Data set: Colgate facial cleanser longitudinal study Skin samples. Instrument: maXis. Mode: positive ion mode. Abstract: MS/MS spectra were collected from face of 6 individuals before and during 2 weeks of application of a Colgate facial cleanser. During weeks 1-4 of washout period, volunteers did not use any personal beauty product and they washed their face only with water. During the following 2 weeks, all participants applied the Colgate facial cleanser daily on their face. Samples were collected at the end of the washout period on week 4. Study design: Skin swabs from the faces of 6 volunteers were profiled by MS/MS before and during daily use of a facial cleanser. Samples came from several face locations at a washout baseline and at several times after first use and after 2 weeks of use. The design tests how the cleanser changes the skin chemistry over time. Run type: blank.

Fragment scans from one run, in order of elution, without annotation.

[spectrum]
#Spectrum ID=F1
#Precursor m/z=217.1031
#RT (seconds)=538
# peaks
  97.066 = 84
  99.045 = 68
  135.084 = 100
  159.970 = 85
  215.082 = 57

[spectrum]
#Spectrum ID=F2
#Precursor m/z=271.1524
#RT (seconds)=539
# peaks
  115.075 = 63
  131.072 = 100
  137.125 = 76
  213.063 = 39
  214.211 = 36
  229.148 = 60
  235.113 = 74
  235.169 = 39
  269.163 = 71
  271.151 = 95

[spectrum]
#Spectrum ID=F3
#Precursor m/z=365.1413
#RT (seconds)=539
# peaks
  84.082 = 100
  119.084 = 35
  124.117 = 82
  125.060 = 56
  149.023 = 74
  153.051 = 30
  174.151 = 40
  193.080 = 41
  195.096 = 26
  195.136 = 18
  213.117 = 44
  237.079 = 51
  241.220 = 43
  243.072 = 47
  243.098 = 46
  252.240 = 46
  265.216 = 51
  267.251 = 43
  279.132 = 59
  294.020 = 38
  303.194 = 54
  304.169 = 36
  321.998 = 48
  344.033 = 59
  347.185 = 53
  349.337 = 43
  350.351 = 76
  363.156 = 80
  363.241 = 71
  363.280 = 39

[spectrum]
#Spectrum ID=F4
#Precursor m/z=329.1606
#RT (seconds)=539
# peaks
  121.102 = 56
  137.054 = 55
  181.095 = 54
  198.095 = 100
  235.131 = 41
  255.069 = 59
  255.106 = 43
  270.058 = 46
  271.158 = 62
  281.908 = 47
  283.071 = 68
  285.800 = 12
  293.256 = 41
  295.232 = 35
  327.134 = 62
  327.225 = 51
  327.254 = 38

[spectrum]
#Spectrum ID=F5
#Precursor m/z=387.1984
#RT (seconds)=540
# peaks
  84.078 = 24
  165.061 = 20
  223.068 = 15
  237.106 = 25
  255.126 = 14
  271.147 = 16
  275.212 = 21
  283.143 = 17
  301.215 = 6
  308.071 = 26
  327.100 = 20
  341.215 = 33
  348.007 = 23
  351.165 = 19
  355.125 = 25
  370.292 = 35
  385.115 = 19
  385.165 = 39
  385.192 = 42
  385.247 = 33
  385.323 = 15
  387.201 = 100

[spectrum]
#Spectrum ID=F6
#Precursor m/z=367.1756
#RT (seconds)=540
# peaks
  125.069 = 12
  135.085 = 25
  153.968 = 11
  179.109 = 15
  183.068 = 10
  203.084 = 19
  211.256 = 15
  221.069 = 9
  237.093 = 12
  247.149 = 12
  249.105 = 15
  255.250 = 16
  259.195 = 12
  267.790 = 10
  281.118 = 12
  285.272 = 16
  293.199 = 8
  305.179 = 18
  307.110 = 11
  347.162 = 16
  351.175 = 9
  365.130 = 100
  365.256 = 15

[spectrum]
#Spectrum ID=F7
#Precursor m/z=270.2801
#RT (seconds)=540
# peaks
  101.066 = 32
  103.075 = 19
  123.115 = 28
  133.104 = 24
  150.141 = 39
  165.136 = 19
  167.074 = 15
  178.163 = 20
  193.090 = 24
  193.142 = 21
  211.099 = 20
  255.167 = 26
  268.263 = 20
  270.284 = 100

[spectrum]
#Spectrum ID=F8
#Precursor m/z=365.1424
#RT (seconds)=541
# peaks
  96.920 = 8
  123.042 = 6
  137.054 = 7
  165.055 = 6
  165.093 = 9
  171.112 = 8
  177.106 = 5
  179.067 = 9
  199.103 = 7
  204.066 = 4
  237.109 = 6
  243.095 = 2
  249.196 = 6
  252.148 = 5
  278.182 = 6
  293.158 = 5
  303.146 = 4
  305.254 = 5
  308.152 = 4
  309.127 = 5
  311.120 = 3
  311.201 = 6
  322.112 = 3
  330.157 = 13
  342.782 = 6
  347.307 = 7
  363.212 = 7
  363.237 = 7
  363.308 = 5
  365.138 = 100

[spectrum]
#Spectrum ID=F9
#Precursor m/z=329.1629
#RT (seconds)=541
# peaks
  96.095 = 22
  98.985 = 20
  147.116 = 11
  155.114 = 17
  165.059 = 11
  182.103 = 16
  242.857 = 12
  255.109 = 13
  264.887 = 16
  269.082 = 7
  273.071 = 24
  281.143 = 7
  327.191 = 20
  329.162 = 100

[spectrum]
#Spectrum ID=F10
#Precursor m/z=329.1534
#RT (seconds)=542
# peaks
  111.083 = 38
  137.060 = 57
  169.003 = 64
  205.204 = 51
  209.111 = 54
  212.256 = 14
  246.032 = 36
  249.159 = 50
  253.218 = 41
  283.154 = 28
  289.165 = 30
  289.208 = 46
  327.155 = 100
  327.218 = 43
  327.266 = 63

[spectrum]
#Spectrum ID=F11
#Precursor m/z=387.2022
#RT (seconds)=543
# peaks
  123.041 = 29
  137.095 = 23
  168.070 = 25
  183.134 = 24
  197.076 = 44
  211.101 = 25
  219.119 = 27
  223.065 = 29
  256.133 = 24
  309.177 = 26
  326.032 = 26
  327.193 = 32
  329.151 = 31
  331.141 = 10
  338.129 = 29
  339.182 = 7
  339.343 = 19
  340.140 = 26
  341.194 = 46
  385.195 = 100
  385.259 = 74

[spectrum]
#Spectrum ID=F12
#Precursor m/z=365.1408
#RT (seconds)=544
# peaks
  97.064 = 69
  105.034 = 42
  124.046 = 51
  159.097 = 53
  167.046 = 17
  175.126 = 12
  193.081 = 100
  202.056 = 20
  237.101 = 38
  241.148 = 30
  251.127 = 52
  263.139 = 28
  277.136 = 38
  291.212 = 17
  293.120 = 38
  306.247 = 32
  347.175 = 12
  363.068 = 18
  363.162 = 72
  363.215 = 72
  363.247 = 80

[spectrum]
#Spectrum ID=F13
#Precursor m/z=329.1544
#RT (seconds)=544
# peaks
  95.045 = 49
  109.104 = 66
  162.904 = 57
  181.088 = 55
  183.065 = 64
  239.165 = 61
  253.141 = 33
  254.114 = 52
  272.219 = 37
  281.905 = 41
  286.107 = 64
  291.161 = 34
  295.152 = 35
  302.072 = 64
  313.045 = 28
  327.135 = 67
  327.175 = 47
  327.214 = 100
  327.241 = 65

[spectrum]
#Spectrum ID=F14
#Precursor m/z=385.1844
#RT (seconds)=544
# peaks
  113.060 = 42
  137.137 = 63
  151.078 = 50
  163.992 = 12
  165.126 = 50
  181.080 = 12
  210.114 = 38
  219.021 = 25
  338.230 = 60
  338.330 = 64
  340.250 = 45
  340.315 = 18
  341.188 = 57
  365.225 = 36
  383.202 = 17
  383.261 = 55
  383.292 = 100
  383.336 = 93
  383.395 = 36

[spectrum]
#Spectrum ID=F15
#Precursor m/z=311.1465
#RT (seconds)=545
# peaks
  95.087 = 83
  97.061 = 63
  169.053 = 57
  171.138 = 41
  195.100 = 57
  222.123 = 35
  236.184 = 79
  239.114 = 42
  253.122 = 50
  267.156 = 33
  268.996 = 10
  270.273 = 40
  309.118 = 36
  309.173 = 100
  309.253 = 52
  309.320 = 36

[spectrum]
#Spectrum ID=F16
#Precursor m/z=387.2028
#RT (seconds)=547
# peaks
  95.052 = 10
  99.042 = 6
  138.063 = 11
  183.052 = 12
  189.129 = 13
  194.084 = 15
  195.102 = 11
  208.033 = 10
  255.168 = 13
  297.083 = 10
  323.282 = 11
  325.198 = 11
  329.158 = 14
  341.914 = 5
  344.220 = 10
  353.220 = 12
  354.189 = 19
  385.165 = 24
  385.219 = 19
  385.253 = 17
  385.275 = 22
  387.199 = 100

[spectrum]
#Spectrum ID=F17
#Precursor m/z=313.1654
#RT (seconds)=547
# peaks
  97.099 = 21
  109.069 = 28
  123.078 = 8
  125.060 = 22
  149.063 = 40
  183.063 = 31
  183.101 = 20
  192.147 = 20
  199.169 = 23
  230.146 = 22
  237.112 = 11
  255.122 = 21
  267.284 = 26
  311.110 = 32
  311.154 = 21
  313.163 = 100

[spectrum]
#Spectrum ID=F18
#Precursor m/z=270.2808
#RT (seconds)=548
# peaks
  168.110 = 8
  171.101 = 14
  195.097 = 21
  211.140 = 10
  234.115 = 14
  252.197 = 11
  253.135 = 8
  253.180 = 15
  254.228 = 11
  270.283 = 100

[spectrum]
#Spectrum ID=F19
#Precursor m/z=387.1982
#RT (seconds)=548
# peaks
  98.978 = 8
  99.074 = 13
  113.058 = 8
  135.077 = 8
  157.089 = 14
  164.077 = 16
  179.094 = 7
  183.046 = 7
  195.102 = 10
  223.055 = 20
  255.113 = 13
  256.073 = 7
  267.227 = 10
  307.119 = 11
  309.193 = 10
  327.137 = 11
  328.182 = 10
  349.178 = 10
  385.185 = 23
  385.210 = 15
  385.229 = 13
  385.261 = 21
  387.202 = 100

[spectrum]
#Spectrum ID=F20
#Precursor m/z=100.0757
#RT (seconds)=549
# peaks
  99.058 = 15
  99.512 = 27
  100.075 = 100
  100.108 = 31
  100.204 = 5

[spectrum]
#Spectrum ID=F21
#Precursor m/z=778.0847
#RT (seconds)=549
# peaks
  203.129 = 20
  223.067 = 22
  225.050 = 13
  225.930 = 16
  245.926 = 15
  269.009 = 13
  281.056 = 16
  285.012 = 29
  297.084 = 11
  297.932 = 11
  299.064 = 27
  300.065 = 71
  301.067 = 12
  355.070 = 57
  356.064 = 17
  357.063 = 26
  359.024 = 19
  360.026 = 17
  360.046 = 19
  371.100 = 70
  372.107 = 63
  373.094 = 17
  412.197 = 12
  430.102 = 13
  445.115 = 19
  446.111 = 16
  503.155 = 12
  505.109 = 18
  561.990 = 31
  579.993 = 12
  656.971 = 11
  694.000 = 100
  695.005 = 22
  736.068 = 41
  776.242 = 16
  778.088 = 50

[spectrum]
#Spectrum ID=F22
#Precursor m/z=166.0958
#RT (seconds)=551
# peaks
  84.041 = 16
  124.086 = 38
  166.100 = 100

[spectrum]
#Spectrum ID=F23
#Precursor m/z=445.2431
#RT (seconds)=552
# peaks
  143.107 = 20
  149.055 = 20
  153.083 = 30
  183.064 = 22
  191.108 = 8
  206.106 = 16
  211.124 = 20
  213.164 = 26
  215.131 = 11
  223.065 = 13
  233.118 = 19
  271.122 = 18
  277.143 = 12
  289.192 = 32
  296.947 = 12
  305.095 = 15
  342.199 = 20
  360.331 = 16
  384.024 = 5
  389.306 = 19
  397.268 = 18
  398.890 = 13
  430.088 = 23
  442.333 = 10
  443.162 = 12
  443.227 = 44
  443.281 = 13
  443.347 = 46
  445.244 = 100

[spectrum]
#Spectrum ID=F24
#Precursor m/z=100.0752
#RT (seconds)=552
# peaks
  99.052 = 18
  100.077 = 100
  100.113 = 23
  100.208 = 3
  100.511 = 20

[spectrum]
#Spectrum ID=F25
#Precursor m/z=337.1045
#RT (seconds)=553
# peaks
  86.062 = 100
  99.087 = 90
  101.064 = 53
  115.079 = 77
  179.105 = 75
  195.103 = 54
  209.079 = 59
  220.093 = 53
  251.227 = 41
  254.001 = 55
  298.881 = 65
  303.274 = 53
  303.297 = 60
  320.195 = 63
  321.249 = 64
  334.244 = 27
  335.159 = 27
  335.192 = 88
  335.227 = 72

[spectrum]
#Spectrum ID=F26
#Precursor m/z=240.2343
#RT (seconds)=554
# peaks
  183.176 = 11
  205.117 = 20
  227.122 = 15
  240.231 = 100

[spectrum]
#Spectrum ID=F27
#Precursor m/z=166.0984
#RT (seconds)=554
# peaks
  121.076 = 16
  124.094 = 17
  125.074 = 9
  166.100 = 100

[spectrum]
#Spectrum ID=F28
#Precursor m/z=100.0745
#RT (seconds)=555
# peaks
  100.075 = 100
  100.111 = 31

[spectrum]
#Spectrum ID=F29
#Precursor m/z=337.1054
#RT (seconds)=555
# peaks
  113.067 = 6
  123.082 = 6
  124.087 = 5
  197.016 = 5
  213.200 = 4
  222.220 = 5
  237.226 = 4
  249.187 = 5
  278.175 = 4
  303.311 = 4
  321.322 = 5
  335.139 = 6
  335.222 = 4
  337.104 = 100

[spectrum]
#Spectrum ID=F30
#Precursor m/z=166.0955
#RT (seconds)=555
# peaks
  125.082 = 49
  148.091 = 100
  149.059 = 24

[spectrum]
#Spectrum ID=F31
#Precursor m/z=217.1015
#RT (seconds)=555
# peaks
  135.930 = 100
  155.106 = 84

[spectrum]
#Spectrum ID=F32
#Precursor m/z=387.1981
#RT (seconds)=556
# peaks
  104.067 = 18
  109.074 = 19
  159.050 = 16
  162.060 = 11
  163.121 = 16
  165.059 = 21
  183.059 = 8
  198.076 = 10
  213.142 = 12
  221.040 = 15
  223.052 = 11
  227.027 = 13
  241.076 = 14
  255.130 = 19
  269.096 = 8
  311.187 = 14
  327.141 = 15
  328.193 = 12
  329.189 = 21
  341.180 = 11
  349.313 = 12
  367.372 = 11
  385.125 = 9
  385.165 = 17
  385.201 = 11
  385.229 = 21
  385.268 = 46
  385.365 = 5
  387.201 = 100

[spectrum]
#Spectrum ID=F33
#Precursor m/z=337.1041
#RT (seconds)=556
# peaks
  102.076 = 11
  123.047 = 5
  181.107 = 7
  183.169 = 7
  190.793 = 5
  194.065 = 7
  231.003 = 4
  249.126 = 11
  256.120 = 2
  256.245 = 2
  264.214 = 4
  265.083 = 5
  277.135 = 9
  297.082 = 3
  335.136 = 7
  335.187 = 12
  335.220 = 10
  335.243 = 5
  337.101 = 100

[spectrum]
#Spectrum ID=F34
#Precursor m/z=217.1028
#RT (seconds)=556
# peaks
  110.101 = 100

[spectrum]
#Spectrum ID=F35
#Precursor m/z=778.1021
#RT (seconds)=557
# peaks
  116.088 = 8
  159.141 = 5
  177.126 = 6
  215.140 = 6
  225.936 = 5
  242.930 = 7
  243.925 = 9
  245.011 = 7
  245.953 = 5
  251.088 = 5
  285.022 = 9
  297.930 = 6
  307.048 = 5
  317.938 = 7
  319.189 = 7
  327.082 = 7
  327.985 = 6
  328.967 = 5
  336.904 = 6
  337.130 = 6
  359.040 = 6
  409.943 = 5
  429.956 = 8
  439.990 = 5
  445.138 = 6
  466.337 = 5
  507.145 = 6
  541.961 = 11
  561.963 = 10
  577.051 = 6
  693.946 = 19
  693.999 = 100
  695.037 = 5
  736.046 = 43
  736.108 = 5
  778.098 = 35

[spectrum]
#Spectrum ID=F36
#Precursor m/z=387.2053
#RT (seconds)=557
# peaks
  99.053 = 52
  101.062 = 42
  115.081 = 53
  125.016 = 35
  141.165 = 51
  157.084 = 43
  158.092 = 40
  167.050 = 39
  176.150 = 33
  181.113 = 56
  196.061 = 31
  209.075 = 52
  224.060 = 10
  255.136 = 27
  285.004 = 48
  319.226 = 22
  326.999 = 42
  329.144 = 50
  339.316 = 40
  339.345 = 68
  341.195 = 72
  368.216 = 40
  385.156 = 60
  385.193 = 65
  385.229 = 100
  385.283 = 57

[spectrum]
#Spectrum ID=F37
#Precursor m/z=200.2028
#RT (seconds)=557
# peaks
  100.076 = 100
  111.043 = 45
  115.070 = 78
  123.079 = 91
  130.124 = 61
  178.997 = 92
  196.955 = 42

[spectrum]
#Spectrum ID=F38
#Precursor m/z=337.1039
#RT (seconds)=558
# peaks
  121.100 = 7
  169.088 = 5
  177.098 = 8
  181.049 = 4
  181.077 = 5
  195.073 = 4
  197.117 = 6
  206.124 = 4
  207.212 = 4
  219.094 = 6
  219.214 = 7
  221.111 = 4
  223.059 = 5
  240.232 = 6
  247.164 = 5
  254.286 = 5
  277.113 = 4
  279.113 = 2
  309.894 = 3
  310.131 = 7
  318.310 = 4
  320.233 = 4
  321.340 = 7
  335.238 = 9
  335.271 = 8
  337.105 = 100

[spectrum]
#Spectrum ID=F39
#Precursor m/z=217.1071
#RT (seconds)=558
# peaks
  112.134 = 7
  176.953 = 16
  200.109 = 29
  217.108 = 100

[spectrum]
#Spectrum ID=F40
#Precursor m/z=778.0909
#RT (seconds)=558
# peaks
  87.041 = 5
  121.103 = 7
  122.104 = 6
  181.086 = 6
  243.947 = 7
  251.148 = 6
  255.136 = 7
  269.133 = 6
  274.082 = 6
  285.004 = 7
  299.072 = 11
  302.082 = 6
  308.959 = 5
  313.147 = 6
  317.935 = 13
  358.929 = 9
  388.168 = 5
  399.340 = 6
  429.951 = 13
  436.924 = 6
  447.951 = 5
  449.947 = 6
  469.960 = 11
  470.947 = 12
  495.276 = 15
  561.972 = 18
  581.990 = 8
  607.387 = 5
  676.973 = 6
  693.925 = 16
  693.991 = 100
  694.078 = 11
  695.003 = 13
  736.031 = 31
  744.190 = 6
  775.664 = 5
